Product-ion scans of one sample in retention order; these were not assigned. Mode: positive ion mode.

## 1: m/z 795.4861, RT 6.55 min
strong (>30%): 675.2740 694.2813 715.3187 716.3213
medium (5-30%): 124.9529 133.0479 177.0607 213.1584 257.1756 265.0893 301.1891 309.1010 547.1667 676.2773 693.2803 695.2842 696.2883 717.3222
weak (<5%): 221.0754 283.0914 301.0094 345.0363 353.1154 389.2134 459.1466 495.2441 565.2783 793.1987

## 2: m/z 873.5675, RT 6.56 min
strong (>30%): 776.3525 777.3544 781.3065
medium (5-30%): 255.1590 778.3558 782.3094
weak (<5%): 133.0471

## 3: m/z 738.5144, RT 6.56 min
strong (>30%): 133.0476 221.0739 255.1597 644.3082 734.3492 735.3464 736.3395
medium (5-30%): 177.0624 242.1834 283.1807 293.1190 372.1256 525.1478 673.2975 688.7197 718.3235

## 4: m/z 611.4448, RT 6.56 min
strong (>30%): 255.1596
medium (5-30%): 133.0470 256.1635
weak (<5%): 145.0432 177.0594 309.1887 573.2427

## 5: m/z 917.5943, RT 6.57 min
strong (>30%): 820.3667 821.3700 825.3181
medium (5-30%): 133.0470 255.1594 321.8413 677.7817 789.7676 822.3705 826.3212
weak (<5%): 117.0611 233.0060 277.0171 312.2100 433.8248 545.8101 565.8054 807.7442 823.3671 900.3001 901.2961

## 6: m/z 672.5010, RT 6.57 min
strong (>30%): 255.2322 655.4625 672.4913
medium (5-30%): 133.0856 177.1124 256.2351 257.2457 301.2748 656.4662 657.4697
weak (<5%): 145.0862 169.1931 189.1120 213.2219 221.1375 265.1640 309.1902

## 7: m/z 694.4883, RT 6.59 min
strong (>30%): 255.2313 694.4793
medium (5-30%): 133.0860 283.2644 690.5384 691.5368
weak (<5%): 145.0190 145.0851 146.0936 164.0987 184.1089 221.1368 263.0800 297.1581 300.1841 307.8495 369.2204 391.2343 399.3095 441.2182 470.1632 534.1334 585.0306 585.4394 642.4294 649.3823 674.4916 691.3710

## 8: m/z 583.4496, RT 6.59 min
strong (>30%): 133.0862 177.1126 255.2320 257.2478 567.4102 583.4417
medium (5-30%): 117.0909 134.0898 169.1947 213.2215 221.1390 256.2350 258.2480 265.1642 301.2744 309.1912 371.2259 415.2545 416.2553 539.4158 568.4116
weak (<5%): 161.1156 175.0973 178.1162 214.2246 302.2773 327.2014 417.3171

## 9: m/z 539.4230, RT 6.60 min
strong (>30%): 133.0865 177.1121 255.2315 257.2479 301.2734 371.2284 523.3831
medium (5-30%): 117.0916 134.0894 161.1151 169.1945 175.0974 178.1165 213.2202 214.2226 221.1383 256.2357 258.2494 265.1620 283.1770 302.2780 309.1892 327.2011 372.2293 373.2942 451.3582 495.3864 524.3881

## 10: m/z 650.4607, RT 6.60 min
strong (>30%): 255.2330 283.2619 650.4543
medium (5-30%): 95.0870 124.0780 133.0872 155.1027 165.0755 177.1150 188.1066 199.1232 219.1231 243.1475 265.1663 287.1641 293.1719 307.0998 311.1722 329.2432 343.1938 344.2110 347.2127 347.7241 352.0864 360.8737 558.3453 620.4185 647.5013

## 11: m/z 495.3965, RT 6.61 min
strong (>30%): 133.0863 177.1123 257.2481 327.2025 495.3895
medium (5-30%): 134.0892 169.1954 178.1161 213.2216 221.1390 239.1489 255.2321 258.2516 265.1666 283.1750 301.2740 302.2771 328.2050 373.2936 407.3391 451.3643 479.3581
weak (<5%): 117.0918 131.0691 214.2259 256.2374 309.1907 363.3090

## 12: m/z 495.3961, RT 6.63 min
strong (>30%): 133.0862 177.1119 255.2312 257.2476 327.2011 451.3644
medium (5-30%): 117.0908 134.0884 169.1947 170.1971 178.1150 213.2206 221.1384 239.1495 256.2339 258.2502 265.1630 283.1752 301.2737 302.2751 328.2047 452.3652 479.3593
weak (<5%): 113.1315 195.1214 329.2077 373.2927 407.3356

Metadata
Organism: Homo sapiens
Instrument: maXis
Preparation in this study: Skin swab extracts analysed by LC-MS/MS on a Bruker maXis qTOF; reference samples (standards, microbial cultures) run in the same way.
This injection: material: skin swab
Data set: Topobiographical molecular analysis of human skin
